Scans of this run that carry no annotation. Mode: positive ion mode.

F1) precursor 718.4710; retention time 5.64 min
160.9225(2)
249.0683(4)
254.1411(2)
274.1127(2)
313.1022(3)
331.1835(2)
337.0900(2)
354.1087(2)
367.2154(2)
415.4656(2)
442.0929(2)
449.1294(2)
460.5100(2)
514.7672(2)
531.0255(3)
538.0223(2)
543.0010(2)
563.1268(2)
576.4139(2)
583.9127(2)
596.3804(3)
604.3304(2)
616.1459(2)
617.6476(2)
630.6868(2)
632.2574(2)
641.3696(2)
641.5956(3)
673.1289(2)
676.6441(2)
702.4581(2)
718.4806(100)

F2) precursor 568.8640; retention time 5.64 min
110.0775(46)
127.0766(28)
166.1210(22)
187.1501(25)
249.1906(27)
267.1936(27)
268.1185(24)
288.1375(35)
290.0476(33)
294.1526(25)
316.2300(24)
341.1420(40)
348.2582(28)
352.2728(24)
379.1403(39)
387.0088(34)
394.1738(54)
401.2330(45)
455.0467(25)
460.7880(25)
461.0792(29)
471.0692(100)
481.2085(28)
500.2274(24)
502.3556(52)
511.1249(32)
511.8744(29)
523.2513(26)
524.2430(28)
527.1890(25)
532.8577(32)
534.3203(31)
546.9879(34)
547.3577(27)
551.2568(24)
551.4047(24)

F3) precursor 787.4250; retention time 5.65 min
178.0732(2)
279.0264(1)
333.1810(1)
376.9847(1)
384.3929(1)
446.3109(2)
488.2814(2)
525.0880(2)
540.6338(1)
542.0824(1)
561.2575(1)
575.7247(1)
578.8438(1)
582.8269(1)
594.0092(1)
598.1720(1)
604.8264(1)
610.5822(2)
611.1209(1)
644.2161(1)
663.8923(2)
665.7646(5)
693.3488(1)
695.9961(2)
713.0807(1)
717.3255(1)
724.8066(2)
729.9503(1)
751.3005(1)
765.9424(2)
768.3948(1)
769.3287(2)
769.7235(2)
787.4300(100)

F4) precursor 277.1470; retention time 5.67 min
118.0675(26)
119.0744(22)
129.0675(20)
144.0930(23)
150.9280(30)
151.0798(40)
151.1093(24)
160.1185(22)
170.1033(22)
172.1105(22)
175.0485(50)
175.1194(42)
177.9071(61)
177.9249(42)
188.1005(30)
190.0667(38)
190.1523(20)
192.1000(100)
195.0428(34)
195.0521(27)
195.0780(80)
195.0898(26)
195.9202(30)
201.0458(95)
203.1006(22)
218.1621(28)
219.1085(22)
219.1958(36)
226.1608(20)
231.0846(21)
235.0248(33)
249.1479(46)
260.0454(29)
260.1746(23)
261.1382(32)
277.1431(26)

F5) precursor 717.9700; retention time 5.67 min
251.0952(6)
254.1058(6)
269.1039(9)
301.0822(7)
311.0466(7)
316.0879(8)
326.1993(8)
351.2126(7)
353.0004(6)
353.0687(7)
371.1177(13)
397.2842(6)
407.1914(7)
422.2462(7)
429.2475(8)
455.1461(8)
464.0362(8)
478.5410(8)
560.3151(29)
572.9916(7)
575.6851(6)
578.3801(6)
578.7916(6)
590.1701(6)
595.9771(6)
600.0109(6)
615.5624(7)
637.2505(8)
641.3560(11)
648.8023(7)
659.1388(6)
682.2314(8)
691.1993(7)
697.9905(8)
704.4478(7)
717.9720(100)

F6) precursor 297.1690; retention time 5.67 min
93.0752(13)
95.0530(11)
100.0226(6)
101.0244(11)
105.0734(18)
107.0897(10)
113.0171(64)
113.0321(14)
114.0234(7)
114.0986(8)
131.0831(7)
138.9679(7)
150.0989(8)
153.9929(10)
155.0953(11)
163.0246(6)
181.1697(20)
184.1256(8)
203.0624(9)
207.1236(7)
209.0760(8)
209.0892(8)
211.0741(7)
215.1195(27)
215.1291(100)
215.9873(14)
217.1149(8)
217.7805(7)
222.1276(8)
233.0948(12)
238.1672(12)
240.0163(7)
240.1444(17)
250.1626(7)
279.1826(8)
280.2181(7)

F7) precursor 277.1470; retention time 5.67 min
79.0537(22)
91.0577(22)
100.1161(19)
109.0640(18)
113.0570(24)
113.1154(65)
117.0702(23)
117.1415(27)
122.0345(20)
133.1090(27)
133.9100(20)
135.0073(29)
143.0690(28)
147.0771(24)
149.9626(24)
172.0849(33)
174.0655(20)
181.0583(33)
191.0797(21)
195.1487(20)
196.0128(20)
200.1451(39)
201.0406(58)
201.0578(100)
203.1326(27)
213.1555(19)
218.0937(23)
221.1418(23)
234.0449(25)
240.1520(21)
243.1188(20)
244.1721(19)
248.1445(24)
259.2318(23)
260.0750(20)
265.1168(24)

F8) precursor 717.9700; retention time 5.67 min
213.9993(34)
369.2339(32)
378.8399(25)
444.2391(25)
456.2172(57)
459.0228(19)
480.7488(100)
485.0973(24)
497.8194(20)
508.6210(18)
510.2019(19)
520.1644(33)
568.1674(26)
572.4139(21)
577.1639(34)
579.1510(19)
593.0191(30)
610.1202(67)
615.2709(43)
633.0353(22)
638.2610(18)
644.1984(18)
650.9421(31)
668.0374(21)
673.2510(21)
678.2070(27)
683.8390(21)
696.9526(21)
700.2206(38)
700.3182(18)
701.1948(22)
703.4692(20)
706.2770(22)

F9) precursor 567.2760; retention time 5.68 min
120.0682(61)
133.0889(78)
164.0937(37)
197.1846(64)
238.1784(42)
245.0129(41)
257.1322(63)
294.1590(37)
295.8263(46)
307.1830(41)
351.2765(36)
377.3564(39)
401.1301(44)
410.8237(51)
417.2762(53)
418.1727(61)
438.8059(51)
440.5141(68)
458.1898(51)
461.0714(37)
461.2976(36)
465.0566(44)
468.9564(78)
486.0894(37)
499.9611(42)
508.8026(36)
536.1569(44)
538.3373(37)
538.7856(78)
544.2791(100)
550.2285(36)
551.3634(39)

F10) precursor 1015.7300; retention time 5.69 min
360.0594(4)
435.3057(2)
658.4623(3)
710.3452(2)
855.3411(2)
861.8989(4)
876.3046(2)
879.4372(3)
890.4869(2)
893.8882(2)
904.4891(2)
912.4556(2)
913.8486(2)
919.9124(2)
955.9447(2)
959.9880(2)
979.5548(3)
980.1976(2)
981.2486(2)
981.5707(4)
984.9479(2)
998.4174(2)
1015.7173(100)

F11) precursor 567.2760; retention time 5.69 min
114.0920(32)
146.0646(42)
146.0861(69)
167.0036(100)
208.1868(28)
248.0661(34)
280.1743(27)
309.1145(28)
309.1602(70)
310.0974(27)
329.1934(31)
340.2746(55)
358.9244(37)
366.3017(65)
375.1537(30)
422.2252(32)
428.7116(27)
467.1161(44)
488.6559(34)
495.1019(30)
497.1606(28)
505.3032(66)
518.0557(34)
538.6891(28)
544.6663(39)
547.8820(49)
549.1373(59)
549.3152(31)
558.2679(34)

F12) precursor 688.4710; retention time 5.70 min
100.1168(71)
113.1027(33)
133.0880(29)
266.1780(100)
281.0868(31)
299.1796(29)
324.1574(30)
340.1522(24)
359.1693(24)
379.1226(24)
385.0029(53)
408.7352(34)
444.3423(36)
444.9548(36)
466.7058(41)
468.1902(23)
526.6731(24)
540.7698(54)
542.6018(28)
558.2645(25)
558.9508(25)
584.1199(23)
592.6812(28)
598.9612(29)
610.4650(24)
615.1094(25)
622.7715(26)
643.3098(83)
644.3907(24)
647.1852(39)
654.4943(30)
666.8356(23)
670.4012(23)
671.3696(28)
681.2979(31)

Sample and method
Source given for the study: cover crops
Preparation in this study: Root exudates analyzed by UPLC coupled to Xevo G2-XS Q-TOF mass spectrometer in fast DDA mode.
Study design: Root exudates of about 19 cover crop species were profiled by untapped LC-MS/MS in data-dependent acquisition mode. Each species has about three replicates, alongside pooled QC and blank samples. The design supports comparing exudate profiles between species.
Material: root exudate
Title: CoverCrop RootExudates LCMS/MS DDA
